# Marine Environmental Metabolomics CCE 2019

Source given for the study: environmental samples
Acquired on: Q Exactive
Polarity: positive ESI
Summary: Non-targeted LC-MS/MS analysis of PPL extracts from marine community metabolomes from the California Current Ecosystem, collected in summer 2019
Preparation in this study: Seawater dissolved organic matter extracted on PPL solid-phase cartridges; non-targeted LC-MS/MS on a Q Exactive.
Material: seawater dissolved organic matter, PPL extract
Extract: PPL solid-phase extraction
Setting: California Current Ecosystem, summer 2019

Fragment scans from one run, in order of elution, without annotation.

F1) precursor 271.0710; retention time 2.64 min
119.086:4 137.096:3 165.091:4 179.070:4 207.099:3 208.097:4 235.095:4 253.124:3 254.101:5 271.071:100

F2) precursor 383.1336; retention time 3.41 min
227.107:46 231.101:59 255.102:52 259.096:48 273.113:66 301.107:75 319.120:99 337.132:50 347.114:82 365.126:100

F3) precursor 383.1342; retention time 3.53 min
227.107:51 229.122:46 231.101:52 255.101:48 273.112:77 301.107:92 319.120:89 337.132:54 347.115:81 365.126:100

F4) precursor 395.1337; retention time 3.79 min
243.102:48 285.113:60 313.107:51 313.144:46 331.119:85 349.131:52 359.114:62 377.123:86 377.167:51 395.137:100

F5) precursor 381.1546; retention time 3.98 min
229.122:57 257.117:51 271.133:56 299.128:73 317.103:60 317.140:79 335.151:47 345.136:71 363.109:47 363.149:100

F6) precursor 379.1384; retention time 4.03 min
227.107:33 249.128:32 269.118:33 297.113:33 315.124:44 333.137:40 343.118:36 361.133:61 361.173:44 379.144:100

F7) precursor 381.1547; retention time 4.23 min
215.106:46 229.122:54 243.101:39 257.116:42 271.133:51 299.129:66 317.103:50 317.139:79 345.134:71 363.148:100

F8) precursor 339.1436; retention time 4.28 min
145.101:51 159.117:51 187.112:62 201.091:55 215.107:72 229.122:71 257.117:66 275.128:95 303.124:86 321.137:100

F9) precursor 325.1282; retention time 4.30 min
173.096:55 215.107:67 219.101:56 233.117:61 243.101:64 261.113:100 279.124:63 289.109:57 307.120:93 325.131:69

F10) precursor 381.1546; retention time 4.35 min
215.106:48 229.122:54 243.101:50 257.117:54 271.133:64 299.129:68 317.140:91 345.135:82 363.146:100 381.160:84

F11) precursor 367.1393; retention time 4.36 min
215.107:62 229.122:60 257.118:68 275.129:54 285.113:70 303.124:100 321.135:58 331.119:67 331.156:51 349.131:86

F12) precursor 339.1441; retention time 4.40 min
173.096:59 187.112:68 215.107:76 229.122:78 233.116:52 257.117:75 275.128:100 293.140:57 303.123:77 321.136:92

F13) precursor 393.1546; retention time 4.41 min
227.107:34 269.118:34 283.133:35 301.144:39 311.128:44 329.140:68 347.152:41 357.135:47 375.147:70 393.159:100

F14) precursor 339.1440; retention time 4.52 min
173.096:50 187.112:56 215.107:51 229.122:73 257.118:71 275.129:100 293.140:50 303.124:73 321.136:90 339.147:63

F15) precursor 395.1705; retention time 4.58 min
257.117:57 271.133:58 285.112:58 313.144:74 331.118:73 331.154:87 359.149:84 377.123:67 377.162:100 395.174:89

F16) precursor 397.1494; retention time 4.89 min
227.107:59 245.116:57 273.113:75 287.128:75 315.123:91 315.159:75 333.134:100 361.128:83 361.166:61 379.135:86

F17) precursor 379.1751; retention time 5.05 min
269.118:58 287.128:58 297.149:64 315.123:79 315.160:89 333.134:68 343.155:70 361.129:82 361.166:100 379.178:84

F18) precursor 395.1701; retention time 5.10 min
229.122:45 271.133:48 285.148:54 313.143:77 331.118:42 331.154:80 341.138:41 359.149:79 377.161:100 395.174:68

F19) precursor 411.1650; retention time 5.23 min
241.123:62 287.128:71 301.144:73 329.139:100 347.149:98 365.160:58 375.144:89 376.142:79 393.152:94 394.152:70

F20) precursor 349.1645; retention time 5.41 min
243.138:46 257.154:46 285.113:38 285.149:68 303.123:42 303.160:53 313.144:56 331.118:41 331.155:89 349.166:100

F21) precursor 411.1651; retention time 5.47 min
157.101:58 241.123:59 283.133:63 301.144:67 329.139:79 347.149:100 375.141:75 376.143:85 393.151:89 394.150:69

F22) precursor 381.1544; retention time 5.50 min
229.122:60 271.133:63 299.128:77 317.138:100 317.175:62 335.149:63 345.133:64 345.170:64 363.143:93 381.154:75

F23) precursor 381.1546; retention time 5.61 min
84.081:66 271.133:62 299.128:64 317.139:97 335.149:65 345.133:70 345.171:67 363.144:100 363.182:61 381.149:82

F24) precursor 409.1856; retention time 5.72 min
119.086:57 157.101:54 271.133:56 299.165:60 327.160:95 345.133:61 345.171:96 373.166:88 391.138:61 391.181:100

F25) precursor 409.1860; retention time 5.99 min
107.086:50 271.133:51 285.149:55 299.164:59 327.159:85 331.155:48 345.170:84 373.165:93 391.178:100 392.179:56

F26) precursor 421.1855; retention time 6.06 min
119.086:33 157.101:33 161.096:32 315.160:33 339.159:46 343.155:36 357.170:58 385.164:56 403.176:65 421.192:100

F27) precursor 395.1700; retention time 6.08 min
243.138:54 271.133:59 285.149:63 313.143:65 317.139:52 331.154:100 349.165:55 359.148:70 377.157:96 395.168:89

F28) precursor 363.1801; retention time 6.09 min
84.081:66 98.097:48 111.081:70 299.128:47 299.164:75 317.175:58 327.159:63 345.133:53 345.170:83 363.184:100

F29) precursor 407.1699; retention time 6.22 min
297.149:44 329.139:38 343.154:64 343.191:40 361.163:34 371.144:36 371.188:42 389.153:58 389.204:44 407.167:100

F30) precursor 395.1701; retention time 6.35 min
229.122:57 271.133:66 285.148:67 313.143:72 331.154:89 359.148:79 360.149:56 377.158:100 378.157:62 395.166:85

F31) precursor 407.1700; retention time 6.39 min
109.065:63 297.149:60 325.180:60 343.154:98 343.191:86 361.165:72 371.148:70 371.186:85 389.153:95 389.203:100

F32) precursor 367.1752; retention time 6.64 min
145.101:62 243.137:86 285.149:81 303.159:96 321.170:63 331.154:90 332.157:67 349.165:100 350.167:59 367.174:77

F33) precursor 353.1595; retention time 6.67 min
229.122:69 233.116:64 243.138:64 275.127:65 289.143:88 307.153:76 317.137:71 317.175:67 335.148:100 353.157:70

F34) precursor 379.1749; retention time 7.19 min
107.086:50 173.096:46 255.138:54 301.143:46 315.160:89 333.170:67 343.154:55 361.164:78 361.202:50 379.173:100

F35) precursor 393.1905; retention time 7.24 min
81.071:51 107.086:45 119.086:40 145.101:42 255.138:39 311.164:44 329.175:66 357.167:49 375.180:80 393.190:100

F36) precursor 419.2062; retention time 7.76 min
93.070:25 95.086:29 107.086:24 109.066:24 133.101:30 201.112:48 355.190:31 383.182:32 401.194:37 419.211:100

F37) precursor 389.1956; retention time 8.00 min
107.086:17 119.086:15 133.101:16 157.101:18 297.185:16 325.180:22 343.190:15 353.174:18 371.185:33 389.195:100

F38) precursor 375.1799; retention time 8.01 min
107.086:14 119.086:13 145.101:14 157.101:13 171.116:12 283.170:17 329.176:15 357.167:20 357.205:19 375.179:100

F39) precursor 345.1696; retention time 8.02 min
93.070:13 107.086:17 173.096:13 197.132:13 281.153:16 285.149:16 299.165:23 327.159:31 327.195:16 345.169:100

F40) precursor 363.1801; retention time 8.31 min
93.070:32 109.065:32 257.154:36 262.180:55 299.165:51 317.175:48 327.160:36 345.169:61 345.207:42 363.179:100

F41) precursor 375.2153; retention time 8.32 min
105.070:6 107.086:6 109.065:6 119.086:6 269.153:6 329.174:6 339.195:7 357.169:10 357.207:7 375.215:100

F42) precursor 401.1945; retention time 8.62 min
109.065:12 119.086:12 121.102:11 133.102:11 157.102:11 161.096:12 171.117:11 383.184:11 383.223:13 401.192:100

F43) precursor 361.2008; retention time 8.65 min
81.070:30 105.070:28 107.086:36 119.086:28 135.044:48 145.101:28 297.185:28 319.155:40 343.190:48 361.200:100

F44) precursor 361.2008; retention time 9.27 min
84.081:32 93.070:36 95.086:28 107.086:44 119.086:30 140.144:28 301.180:31 329.175:35 343.190:42 361.200:100

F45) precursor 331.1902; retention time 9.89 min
81.070:43 84.081:36 95.086:26 107.086:27 109.101:29 119.086:32 133.101:26 285.185:26 313.180:55 331.190:100

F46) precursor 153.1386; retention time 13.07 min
89.003:100 98.008:38 100.015:10 101.012:23 111.969:13 112.018:17 117.960:45 135.970:23 140.976:12 153.139:14
